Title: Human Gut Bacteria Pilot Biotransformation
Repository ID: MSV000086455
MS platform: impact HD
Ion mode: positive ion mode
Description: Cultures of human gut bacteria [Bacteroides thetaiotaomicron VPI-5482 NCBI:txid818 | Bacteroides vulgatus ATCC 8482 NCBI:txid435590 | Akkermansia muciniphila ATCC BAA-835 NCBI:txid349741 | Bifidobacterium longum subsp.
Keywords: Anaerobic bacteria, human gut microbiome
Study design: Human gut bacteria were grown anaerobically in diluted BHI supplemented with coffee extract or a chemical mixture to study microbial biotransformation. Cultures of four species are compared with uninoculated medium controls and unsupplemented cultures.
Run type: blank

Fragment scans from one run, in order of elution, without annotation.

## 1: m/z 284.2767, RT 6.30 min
| 质荷比 | 相对强度 |
| :--- | :--- |
| 284.2758 | 1.000 |
| 88.0253 | 0.166 |
| 102.0434 | 0.093 |
| 144.0981 | 0.048 |
| 130.0819 | 0.048 |
| 214.1895 | 0.045 |
| 116.0620 | 0.044 |
| 282.2740 | 0.038 |
| 172.1373 | 0.028 |
| 97.0535 | 0.025 |
| 83.0326 | 0.023 |

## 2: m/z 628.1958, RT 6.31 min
| 质荷比 | 相对强度 |
| :--- | :--- |
| 355.0577 | 1.000 |
| 223.0398 | 0.665 |
| 299.0447 | 0.516 |
| 356.0584 | 0.369 |
| 284.9915 | 0.344 |
| 225.0191 | 0.302 |
| 359.0164 | 0.288 |
| 357.0581 | 0.277 |
| 371.0884 | 0.197 |
| 300.0461 | 0.175 |
| 167.0221 | 0.124 |
| 429.0765 | 0.122 |
| 372.0895 | 0.104 |
| 360.0151 | 0.088 |
| 361.0136 | 0.085 |
| 286.9853 | 0.084 |
| 297.0648 | 0.075 |
| 224.0400 | 0.075 |

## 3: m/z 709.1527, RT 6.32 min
| 质荷比 | 相对强度 |
| :--- | :--- |
| 709.1519 | 1.000 |
| 607.3913 | 0.152 |
| 357.0558 | 0.145 |
| 551.3261 | 0.123 |
| 707.1713 | 0.102 |
| 707.5147 | 0.088 |
| 355.0559 | 0.086 |
| 663.4631 | 0.085 |
| 495.2648 | 0.078 |
| 299.0432 | 0.063 |
| 356.0528 | 0.063 |
| 664.4490 | 0.059 |
| 706.5248 | 0.048 |
| 361.0124 | 0.047 |
| 225.0390 | 0.047 |
| 552.3267 | 0.045 |
| 455.2931 | 0.044 |
| 301.0417 | 0.043 |

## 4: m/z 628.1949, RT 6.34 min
| 质荷比 | 相对强度 |
| :--- | :--- |
| 355.0584 | 1.000 |
| 223.0384 | 0.679 |
| 299.0431 | 0.538 |
| 356.0584 | 0.454 |
| 284.9917 | 0.293 |
| 359.0151 | 0.235 |
| 371.0890 | 0.231 |
| 224.0405 | 0.190 |
| 357.0565 | 0.187 |
| 225.0195 | 0.184 |
| 300.0451 | 0.184 |
| 303.0019 | 0.109 |
| 373.0727 | 0.105 |
| 360.0103 | 0.094 |
| 297.0635 | 0.093 |
| 285.9922 | 0.091 |
| 429.0807 | 0.083 |
| 72.9923 | 0.082 |

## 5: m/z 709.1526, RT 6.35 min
| 质荷比 | 相对强度 |
| :--- | :--- |
| 709.1537 | 1.000 |
| 707.1724 | 0.191 |
| 357.0528 | 0.177 |
| 551.3266 | 0.131 |
| 663.4589 | 0.125 |
| 299.0438 | 0.088 |
| 607.3920 | 0.082 |
| 223.0368 | 0.081 |
| 355.0577 | 0.068 |
| 707.5134 | 0.067 |
| 552.3284 | 0.065 |
| 705.5125 | 0.065 |
| 301.0416 | 0.064 |
| 495.2604 | 0.061 |
| 358.0543 | 0.059 |
| 608.3907 | 0.059 |
| 706.4644 | 0.055 |
| 706.5120 | 0.053 |

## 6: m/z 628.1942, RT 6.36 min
| 质荷比 | 相对强度 |
| :--- | :--- |
| 355.0570 | 1.000 |
| 299.0463 | 0.729 |
| 223.0377 | 0.633 |
| 284.9914 | 0.451 |
| 356.0602 | 0.443 |
| 225.0167 | 0.314 |
| 359.0159 | 0.271 |
| 357.0565 | 0.262 |
| 371.0902 | 0.250 |
| 300.0446 | 0.212 |
| 224.0384 | 0.149 |
| 285.9928 | 0.134 |
| 167.0233 | 0.127 |
| 91.0073 | 0.122 |
| 429.0804 | 0.116 |
| 360.0176 | 0.105 |
| 373.0693 | 0.096 |
| 372.0912 | 0.091 |

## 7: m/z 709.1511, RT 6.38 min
| 质荷比 | 相对强度 |
| :--- | :--- |
| 709.1512 | 1.000 |
| 707.1708 | 0.419 |
| 706.5225 | 0.191 |
| 663.4591 | 0.181 |
| 551.3240 | 0.167 |
| 357.0562 | 0.151 |
| 607.3841 | 0.129 |
| 707.5083 | 0.117 |
| 223.0412 | 0.109 |
| 608.3926 | 0.099 |
| 495.2619 | 0.091 |
| 664.4633 | 0.085 |
| 705.5164 | 0.084 |
| 299.0438 | 0.080 |
| 707.4529 | 0.078 |
| 431.0764 | 0.059 |
| 356.0653 | 0.057 |
| 552.3365 | 0.056 |

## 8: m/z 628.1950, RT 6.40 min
| 质荷比 | 相对强度 |
| :--- | :--- |
| 355.0577 | 1.000 |
| 223.0380 | 0.572 |
| 299.0441 | 0.532 |
| 284.9911 | 0.371 |
| 356.0605 | 0.328 |
| 225.0184 | 0.241 |
| 357.0551 | 0.241 |
| 359.0162 | 0.215 |
| 371.0920 | 0.186 |
| 300.0465 | 0.136 |
| 224.0406 | 0.125 |
| 167.0224 | 0.111 |
| 429.0764 | 0.097 |
| 72.9920 | 0.093 |
| 303.0033 | 0.089 |
| 297.0670 | 0.083 |
| 285.9928 | 0.079 |
| 301.0444 | 0.078 |

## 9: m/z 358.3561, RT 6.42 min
| 质荷比 | 相对强度 |
| :--- | :--- |
| 358.3562 | 1.000 |
| 340.3472 | 0.132 |
| 106.0407 | 0.062 |
| 341.3492 | 0.059 |
| 104.9863 | 0.049 |
| 314.3386 | 0.041 |
| 356.2748 | 0.040 |
| 163.0378 | 0.030 |

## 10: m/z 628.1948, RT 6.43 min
| 质荷比 | 相对强度 |
| :--- | :--- |
| 355.0573 | 1.000 |
| 223.0384 | 0.662 |
| 299.0454 | 0.603 |
| 284.9909 | 0.400 |
| 356.0577 | 0.335 |
| 359.0149 | 0.290 |
| 357.0574 | 0.245 |
| 225.0175 | 0.232 |
| 371.0911 | 0.220 |
| 300.0457 | 0.170 |
| 224.0374 | 0.143 |
| 167.0224 | 0.136 |
| 360.0157 | 0.112 |
| 429.0805 | 0.108 |
| 285.9902 | 0.097 |
| 301.0421 | 0.091 |
| 372.0890 | 0.085 |
| 297.0634 | 0.084 |

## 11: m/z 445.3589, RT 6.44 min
| 质荷比 | 相对强度 |
| :--- | :--- |
| 445.3582 | 1.000 |
| 443.3376 | 0.115 |
| 297.1334 | 0.068 |
| 442.3480 | 0.047 |
| 138.0285 | 0.044 |
| 137.0189 | 0.042 |
| 227.0444 | 0.042 |
| 181.0530 | 0.041 |

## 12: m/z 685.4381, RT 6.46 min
| 质荷比 | 相对强度 |
| :--- | :--- |
| 685.4384 | 1.000 |
| 353.2735 | 0.015 |
| 553.3333 | 0.009 |
| 497.2665 | 0.008 |
| 665.4639 | 0.006 |
| 609.3967 | 0.005 |
| 496.2598 | 0.005 |
| 519.2531 | 0.005 |
